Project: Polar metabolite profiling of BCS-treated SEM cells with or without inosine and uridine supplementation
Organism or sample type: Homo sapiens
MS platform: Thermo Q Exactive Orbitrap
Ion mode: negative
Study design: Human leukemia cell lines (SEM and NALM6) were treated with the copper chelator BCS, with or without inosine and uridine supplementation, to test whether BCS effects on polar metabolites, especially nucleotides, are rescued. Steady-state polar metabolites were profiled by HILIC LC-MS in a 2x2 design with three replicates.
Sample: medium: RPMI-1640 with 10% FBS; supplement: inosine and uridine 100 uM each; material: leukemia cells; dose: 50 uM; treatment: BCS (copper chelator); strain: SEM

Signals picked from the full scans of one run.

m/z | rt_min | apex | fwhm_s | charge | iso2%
88.004 | 6.33 | 1.1e6 | 9 | - | -
218.036 | 6.33 | 7.3e5 | 13 | - | -
380.986 | 6.33 | 4.7e5 | 39 | - | -
593.117 | 6.33 | 4.0e5 | 22 | - | -
191.012 | 6.33 | 3.3e5 | 17 | - | -
183.031 | 6.33 | 2.7e5 | 37 | - | -
73.029 | 6.33 | 2.2e5 | 61 | - | -
123.010 | 6.33 | 2.2e5 | 65 | - | -
848.606 | 6.33 | 1.7e5 | 57 | - | -
202.045 | 6.33 | 1.6e5 | 25 | - | -
126.906 | 6.33 | 1.3e5 | 13 | - | -
137.026 | 6.33 | 1.1e5 | 44 | - | -
306.035 | 6.35 | 8.1e5 | 16 | 1 | -
113.026 | 6.35 | 6.4e5 | 16 | - | -
153.021 | 6.35 | 4.6e5 | 31 | - | -
131.017 | 6.35 | 1.6e5 | 17 | - | -
95.014 | 6.35 | 1.1e5 | 41 | - | -
320.043 | 6.37 | 8.9e5 | 18 | - | -
469.083 | 6.37 | 3.8e5 | 21 | - | -
719.037 | 6.37 | 1.9e5 | 34 | - | -
488.097 | 6.37 | 1.6e5 | 15 | - | -
123.903 | 6.37 | 1.3e5 | 18 | - | -
129.060 | 6.37 | 1.1e5 | 12 | - | -
140.037 | 6.37 | 1.0e5 | 9 | - | -
293.997 | 6.37 | 8.9e4 | 12 | - | -
170.047 | 6.37 | 8.8e4 | 8 | - | -
269.131 | 6.37 | 8.7e4 | 8 | - | -
88.004 | 6.39 | 1.3e6 | 8 | - | -
375.074 | 6.39 | 6.7e5 | 18 | - | -
395.178 | 6.39 | 2.8e5 | 9 | - | -
297.883 | 6.39 | 2.6e5 | 29 | - | -
515.088 | 6.39 | 2.5e5 | 18 | - | -
374.077 | 6.39 | 2.0e5 | 17 | - | -
679.019 | 6.39 | 1.2e5 | 16 | - | -
179.036 | 6.39 | 1.1e5 | 9 | - | -
286.919 | 6.39 | 1.0e5 | 8 | - | -
261.006 | 6.39 | 8.8e4 | 7 | - | -
405.047 | 6.41 | 1.1e6 | 27 | - | -
217.036 | 6.41 | 4.1e5 | 34 | - | -
112.014 | 6.41 | 1.9e5 | 46 | - | -
261.043 | 6.41 | 1.5e5 | 14 | - | -
96.009 | 6.41 | 1.5e5 | 56 | - | -
165.998 | 6.41 | 9.3e4 | 6 | - | -
295.885 | 6.43 | 3.4e5 | 34 | - | -
125.026 | 6.43 | 2.5e5 | 47 | - | -
398.058 | 6.43 | 2.4e5 | 25 | - | -
322.047 | 6.43 | 1.5e5 | 15 | - | -
215.020 | 6.45 | 1.2e6 | 17 | 1 | 24
201.041 | 6.45 | 1.1e6 | 44 | - | -
476.085 | 6.45 | 9.6e5 | 20 | 1 | 19
141.021 | 6.45 | 7.7e5 | 23 | - | -
421.054 | 6.45 | 3.5e5 | 19 | - | -
522.077 | 6.45 | 2.0e5 | 35 | - | -
171.140 | 6.45 | 1.1e5 | 21 | - | -
418.067 | 6.45 | 9.7e4 | 10 | - | -
171.067 | 6.45 | 9.1e4 | 12 | - | -
243.051 | 6.47 | 9.6e5 | 29 | - | -
71.014 | 6.47 | 5.0e5 | 21 | - | -
475.088 | 6.47 | 4.0e5 | 14 | - | -
453.088 | 6.47 | 2.9e5 | 24 | - | -
326.188 | 6.47 | 2.8e5 | 52 | - | -
422.996 | 6.47 | 2.1e5 | 37 | - | -
199.026 | 6.47 | 1.8e5 | 30 | - | -
571.075 | 6.47 | 1.7e5 | 13 | - | -
487.054 | 6.47 | 1.1e5 | 16 | - | -
393.067 | 6.47 | 9.2e4 | 24 | - | -
419.065 | 6.49 | 3.6e5 | 16 | - | -
178.993 | 6.49 | 2.3e5 | 49 | - | -
312.172 | 6.49 | 2.1e5 | 63 | - | -
574.111 | 6.49 | 1.8e5 | 12 | - | -
538.085 | 6.49 | 1.7e5 | 13 | - | -
214.036 | 6.49 | 1.4e5 | 13 | - | -
325.067 | 6.49 | 1.4e5 | 24 | - | -
441.052 | 6.49 | 1.3e5 | 9 | - | -
427.940 | 6.49 | 1.3e5 | 28 | - | -
155.036 | 6.49 | 1.2e5 | 17 | - | -
173.046 | 6.49 | 1.2e5 | 17 | - | -
602.003 | 6.49 | 1.1e5 | 14 | - | -
151.995 | 6.49 | 1.0e5 | 8 | - | -
233.067 | 6.49 | 9.5e4 | 10 | - | -
234.062 | 6.49 | 9.5e4 | 8 | - | -
699.011 | 6.49 | 9.3e4 | 10 | - | -
131.036 | 6.51 | 8.8e5 | 14 | - | -
523.074 | 6.51 | 8.1e5 | 37 | 1 | -
575.107 | 6.51 | 7.0e5 | 14 | 1 | -
479.085 | 6.51 | 5.3e5 | 30 | 1 | -
520.075 | 6.51 | 3.0e5 | 13 | - | -
531.116 | 6.51 | 2.8e5 | 23 | - | -
584.977 | 6.51 | 1.9e5 | 23 | - | -
391.068 | 6.51 | 1.7e5 | 23 | - | -
340.204 | 6.51 | 1.7e5 | 71 | - | -
235.046 | 6.51 | 1.2e5 | 43 | - | -
519.079 | 6.51 | 8.8e4 | 9 | - | -
505.064 | 6.53 | 1.3e6 | 19 | 1 | -
112.989 | 6.53 | 1.1e6 | 14 | - | -
424.052 | 6.53 | 4.0e5 | 16 | - | -
191.057 | 6.53 | 1.5e5 | 20 | - | -
503.085 | 6.53 | 1.3e5 | 14 | - | -
451.090 | 6.53 | 1.3e5 | 26 | - | -
365.073 | 6.53 | 1.1e5 | 7 | - | -
